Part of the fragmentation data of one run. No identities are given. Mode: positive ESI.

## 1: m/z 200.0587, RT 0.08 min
mz[54.9873]=75; mz[71.9504]=41; mz[88.1083]=36; mz[98.9713]=1000; mz[99.0072]=22; mz[139.9951]=228; mz[158.9908]=44; mz[159.0287]=161

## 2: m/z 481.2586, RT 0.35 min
mz[136.9402]=259; mz[202.9706]=17; mz[218.9420]=191; mz[234.9164]=54; mz[284.9717]=22; mz[300.9456]=201; mz[316.9191]=221; mz[316.9804]=6; mz[382.9487]=42; mz[398.9252]=30; mz[481.2590]=1000

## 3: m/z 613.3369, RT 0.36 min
mz[112.8953]=24; mz[120.9684]=10; mz[136.9402]=18; mz[138.9381]=11; mz[186.9951]=21; mz[202.9695]=69; mz[218.9408]=11; mz[234.9160]=11; mz[268.8249]=11; mz[268.9974]=43; mz[276.9046]=24; mz[284.9714]=174; mz[292.8746]=53; mz[294.8712]=10; mz[316.9178]=11; mz[316.9311]=10; mz[318.9190]=20; mz[332.8896]=11; mz[334.8999]=9; mz[366.9710]=30; mz[414.8909]=11; mz[416.9001]=14; mz[432.8235]=12; mz[432.8404]=16; mz[433.0012]=25; mz[448.8083]=10; mz[448.9751]=144; mz[449.0155]=11; mz[514.8393]=49; mz[514.8732]=14; mz[514.9921]=10; mz[515.0118]=29; mz[515.0829]=10; mz[530.8098]=21; mz[530.9771]=110; mz[613.3323]=1000

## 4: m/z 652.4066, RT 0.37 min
mz[112.8957]=155; mz[114.8930]=33; mz[133.0858]=34; mz[136.9392]=81; mz[166.9548]=26; mz[177.1179]=21; mz[218.9475]=25; mz[234.9140]=53; mz[270.8260]=57; mz[276.9050]=80; mz[278.8954]=35; mz[284.8068]=63; mz[292.8735]=476; mz[294.8749]=34; mz[300.9403]=32; mz[300.9495]=26; mz[308.8455]=65; mz[316.9190]=35; mz[332.8944]=35; mz[389.9695]=44; mz[390.8543]=29; mz[456.7177]=27; mz[456.8816]=164; mz[472.8552]=164; mz[488.7101]=38; mz[488.8065]=21; mz[488.8311]=52; mz[510.7309]=67; mz[554.0012]=45; mz[554.6939]=53; mz[554.8455]=148; mz[554.8672]=118; mz[570.8215]=20; mz[570.8458]=23; mz[635.3776]=236; mz[652.4075]=1000

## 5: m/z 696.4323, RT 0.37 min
mz[112.8956]=113; mz[114.8929]=82; mz[136.9380]=70; mz[218.9410]=71; mz[234.9188]=53; mz[262.7618]=49; mz[268.8264]=78; mz[270.8320]=132; mz[276.9020]=106; mz[278.8994]=75; mz[292.8714]=294; mz[293.8737]=52; mz[294.8726]=276; mz[308.8459]=68; mz[316.9127]=54; mz[332.8916]=49; mz[342.7552]=56; mz[344.7646]=62; mz[424.7677]=69; mz[426.7634]=104; mz[434.8371]=117; mz[442.7375]=79; mz[450.8095]=92; mz[500.7015]=107; mz[514.8338]=87; mz[516.6725]=203; mz[516.8334]=110; mz[524.7399]=105; mz[532.8033]=161; mz[539.2331]=93; mz[598.6727]=196; mz[598.8459]=110; mz[614.2809]=58; mz[679.3992]=108; mz[679.4322]=51; mz[696.4351]=1000

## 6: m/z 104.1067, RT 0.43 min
mz[58.0676]=161; mz[59.0753]=15; mz[60.0835]=286; mz[104.1092]=1000

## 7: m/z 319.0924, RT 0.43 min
mz[94.9300]=50; mz[136.9394]=225; mz[138.9378]=395; mz[160.9003]=24; mz[176.8734]=21; mz[176.9320]=24; mz[218.9428]=106; mz[220.9407]=234; mz[234.9151]=12; mz[236.9146]=116; mz[236.9448]=8; mz[258.9774]=9; mz[274.9081]=84; mz[319.0930]=1000

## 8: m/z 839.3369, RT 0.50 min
mz[425.1336]=417; mz[453.1639]=1000; mz[839.3337]=117

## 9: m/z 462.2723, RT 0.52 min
mz[107.0866]=13; mz[111.0451]=8; mz[119.0847]=175; mz[120.0876]=105; mz[121.0905]=27; mz[133.0608]=13; mz[135.0802]=65; mz[136.0828]=38; mz[137.0866]=9; mz[281.1353]=20; mz[282.1369]=34; mz[283.1445]=13; mz[296.1086]=9; mz[341.0226]=17; mz[387.1819]=10; mz[399.1992]=11; mz[416.2138]=47; mz[416.2299]=11; mz[417.2148]=383; mz[427.2407]=9; mz[427.2715]=13; mz[427.3029]=10; mz[445.2518]=9; mz[462.2710]=1000

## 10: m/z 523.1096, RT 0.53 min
mz[425.1317]=1000; mz[523.1069]=104

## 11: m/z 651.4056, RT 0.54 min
mz[119.0857]=41; mz[203.1460]=45; mz[219.1739]=568; mz[220.1786]=341; mz[237.1608]=29; mz[237.1724]=58; mz[237.2314]=87; mz[281.1447]=42; mz[409.1670]=153; mz[415.2028]=223; mz[416.1955]=32; mz[416.2151]=220; mz[425.1333]=65; mz[432.2404]=150; mz[433.2379]=39; mz[437.1869]=462; mz[438.2000]=169; mz[453.1650]=1000; mz[454.1549]=54; mz[454.1967]=40; mz[455.1470]=40; mz[455.1707]=460; mz[471.0874]=41; mz[491.1209]=56; mz[514.3158]=100; mz[531.1163]=44; mz[602.8325]=106; mz[634.4282]=127

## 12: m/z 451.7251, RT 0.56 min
mz[55.0542]=1000

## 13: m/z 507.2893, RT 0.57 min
mz[409.1519]=43; mz[425.1344]=1000; mz[507.2931]=987

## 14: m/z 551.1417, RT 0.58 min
mz[453.1658]=1000; mz[551.1395]=120

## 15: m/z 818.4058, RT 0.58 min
mz[119.0852]=109; mz[135.0800]=27; mz[281.1379]=53; mz[387.1785]=265; mz[404.2035]=156; mz[415.2097]=1000; mz[432.2358]=498; mz[818.4063]=292

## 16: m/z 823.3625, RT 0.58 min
mz[409.1597]=242; mz[437.1914]=1000; mz[453.1669]=31; mz[823.3610]=313

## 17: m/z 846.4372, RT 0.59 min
mz[119.0853]=136; mz[135.0800]=53; mz[281.1374]=116; mz[295.1159]=34; mz[397.1992]=38; mz[415.2082]=1000; mz[432.2349]=445; mz[846.4361]=171

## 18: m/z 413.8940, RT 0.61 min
mz[88.1130]=1000; mz[102.1310]=98; mz[119.0820]=105; mz[129.0545]=247; mz[133.0667]=382; mz[134.0703]=112; mz[279.1170]=81; mz[397.1928]=96

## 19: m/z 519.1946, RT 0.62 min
mz[437.1913]=1000; mz[459.1757]=30; mz[519.1940]=182

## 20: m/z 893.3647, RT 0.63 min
mz[437.1945]=29; mz[453.1639]=982; mz[454.1693]=78; mz[478.1646]=78; mz[479.1634]=1000; mz[813.4883]=67; mz[893.3661]=531

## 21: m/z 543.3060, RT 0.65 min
mz[87.0564]=25; mz[89.0594]=30; mz[119.0832]=36; mz[128.1157]=18; mz[129.0598]=35; mz[129.1018]=737; mz[129.1382]=190; mz[133.0848]=56; mz[177.1159]=34; mz[196.1285]=22; mz[259.0707]=17; mz[327.2060]=90; mz[328.2043]=109; mz[365.1423]=20; mz[416.2034]=27; mz[437.1916]=409; mz[437.2208]=18; mz[453.1774]=17; mz[454.1664]=34; mz[461.2861]=38; mz[490.1239]=103; mz[508.3945]=36; mz[526.3760]=56; mz[526.3955]=45; mz[543.3050]=1000

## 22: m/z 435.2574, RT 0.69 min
mz[119.0858]=247; mz[120.0888]=235; mz[121.0927]=64; mz[135.0803]=94; mz[136.0832]=84; mz[137.0863]=38; mz[229.0013]=22; mz[283.1434]=49; mz[284.1461]=37; mz[417.2153]=41; mz[418.2191]=1000

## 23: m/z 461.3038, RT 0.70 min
mz[107.0857]=22; mz[119.0859]=492; mz[120.0894]=260; mz[135.0804]=150; mz[136.0834]=76; mz[281.1376]=59; mz[282.1419]=79; mz[398.2048]=25; mz[415.2124]=102; mz[416.2142]=1000; mz[444.2095]=42

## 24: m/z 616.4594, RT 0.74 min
mz[59.0524]=23; mz[115.0769]=6; mz[117.0912]=43; mz[175.1321]=51; mz[230.2462]=9; mz[233.1732]=40; mz[291.2152]=28; mz[349.2560]=17; mz[407.2992]=11; mz[557.1599]=13; mz[599.4326]=256; mz[616.4586]=1000

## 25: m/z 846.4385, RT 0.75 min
mz[119.0861]=98; mz[135.0805]=28; mz[281.1379]=69; mz[415.2098]=1000; mz[432.2367]=257; mz[846.4371]=139

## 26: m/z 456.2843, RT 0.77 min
mz[59.0627]=19; mz[88.1134]=743; mz[89.0607]=22; mz[133.0857]=28; mz[327.1956]=27; mz[439.3201]=161; mz[454.7054]=36; mz[456.2844]=1000

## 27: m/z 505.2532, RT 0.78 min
mz[59.0641]=84; mz[88.1139]=141; mz[89.1160]=124; mz[90.0677]=37; mz[90.1159]=34; mz[101.0754]=21; mz[119.0823]=79; mz[120.0899]=23; mz[134.0891]=18; mz[135.0821]=30; mz[258.2583]=33; mz[337.0228]=38; mz[371.0361]=30; mz[384.9411]=40; mz[393.0711]=31; mz[393.0912]=110; mz[407.1324]=62; mz[407.1427]=47; mz[407.3392]=42; mz[408.3399]=519; mz[416.2039]=31; mz[416.2224]=42; mz[424.3630]=53; mz[425.3656]=408; mz[437.1625]=32; mz[437.1973]=108; mz[443.1947]=146; mz[445.0922]=11; mz[447.2122]=109; mz[488.2642]=129; mz[505.2566]=1000

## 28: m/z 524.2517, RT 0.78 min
mz[331.1298]=144; mz[377.0884]=56; mz[387.1889]=64; mz[395.0979]=164; mz[433.1533]=87; mz[451.1620]=1000; mz[507.2245]=67; mz[524.2551]=235

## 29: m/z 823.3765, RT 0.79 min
mz[409.1692]=289; mz[437.1913]=1000; mz[438.1971]=23; mz[453.1636]=74; mz[454.1686]=45; mz[455.1657]=99; mz[823.3708]=578

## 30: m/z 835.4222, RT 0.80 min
mz[287.1461]=25; mz[420.1995]=37; mz[421.2165]=1000; mz[437.1922]=397; mz[453.1663]=24; mz[835.4131]=501

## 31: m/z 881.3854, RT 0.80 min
mz[453.1669]=126; mz[467.1791]=1000; mz[881.3788]=185

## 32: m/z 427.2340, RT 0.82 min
mz[59.0632]=259; mz[89.0599]=7; mz[105.0760]=5; mz[119.0816]=8; mz[133.0878]=9; mz[159.0811]=8; mz[177.1076]=9; mz[247.1549]=12; mz[262.9766]=26; mz[283.1746]=5; mz[284.1755]=20; mz[309.1609]=6; mz[340.2134]=14; mz[344.9759]=20; mz[344.9938]=8; mz[345.1586]=14; mz[348.7186]=10; mz[367.1604]=11; mz[410.3207]=30; mz[418.7964]=19; mz[427.2337]=1000

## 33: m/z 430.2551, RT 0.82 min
mz[83.0502]=29; mz[88.1137]=308; mz[102.1282]=29; mz[105.0753]=18; mz[111.0436]=75; mz[119.0854]=97; mz[120.0868]=26; mz[129.0530]=22; mz[133.0650]=857; mz[133.1012]=36; mz[134.1059]=37; mz[151.0768]=54; mz[251.1270]=433; mz[261.1075]=25; mz[263.1269]=252; mz[279.1222]=468; mz[313.1176]=29; mz[314.1234]=99; mz[369.1743]=43; mz[370.1855]=145; mz[385.2012]=75; mz[395.1838]=123; mz[413.1931]=586; mz[413.3168]=25; mz[430.2547]=1000

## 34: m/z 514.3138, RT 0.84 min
mz[55.0574]=8; mz[83.0870]=25; mz[100.1135]=316; mz[119.0861]=119; mz[135.0805]=29; mz[281.1385]=26; mz[371.2290]=10; mz[415.2108]=271; mz[454.1599]=14; mz[497.3673]=15; mz[512.6738]=7; mz[514.3141]=1000

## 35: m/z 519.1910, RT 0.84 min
mz[119.0863]=38; mz[415.2112]=24; mz[416.2148]=107; mz[437.1917]=1000; mz[459.1729]=296; mz[502.2838]=100; mz[519.1909]=307

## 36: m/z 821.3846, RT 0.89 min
mz[407.1294]=69; mz[407.1823]=840; mz[423.1548]=74; mz[437.1909]=1000; mz[453.1654]=435; mz[479.2415]=31; mz[674.1770]=37; mz[821.3801]=523

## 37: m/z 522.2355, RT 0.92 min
mz[88.1127]=29; mz[105.0749]=23; mz[260.9900]=43; mz[265.1074]=22; mz[337.0220]=110; mz[385.1606]=31; mz[393.0845]=483; mz[449.1459]=1000; mz[466.1742]=24; mz[505.2158]=178; mz[522.2361]=300

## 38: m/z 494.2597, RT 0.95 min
mz[88.1138]=108; mz[125.0004]=37; mz[184.0733]=1000; mz[258.1121]=22; mz[441.3448]=28; mz[476.3024]=38; mz[476.3201]=55; mz[477.1807]=44; mz[494.2585]=345

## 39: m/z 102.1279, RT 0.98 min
mz[57.0734]=18; mz[58.0694]=25; mz[60.0478]=604; mz[60.0843]=272; mz[102.1299]=1000

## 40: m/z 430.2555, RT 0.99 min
mz[88.0798]=20; mz[88.1136]=608; mz[102.1287]=33; mz[119.0844]=33; mz[133.0650]=219; mz[143.0810]=12; mz[151.0800]=26; mz[251.1297]=266; mz[263.1223]=19; mz[279.1245]=59; mz[385.1922]=26; mz[395.1866]=68; mz[412.2598]=21; mz[413.1998]=96; mz[430.2571]=1000

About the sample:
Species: Rattus norvegicus
Sample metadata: material: plasma; sex: Female; method: RP LC-QTOF; strain: low responder to training (LRT); treatment: untrained control; time: 106 week of age
Data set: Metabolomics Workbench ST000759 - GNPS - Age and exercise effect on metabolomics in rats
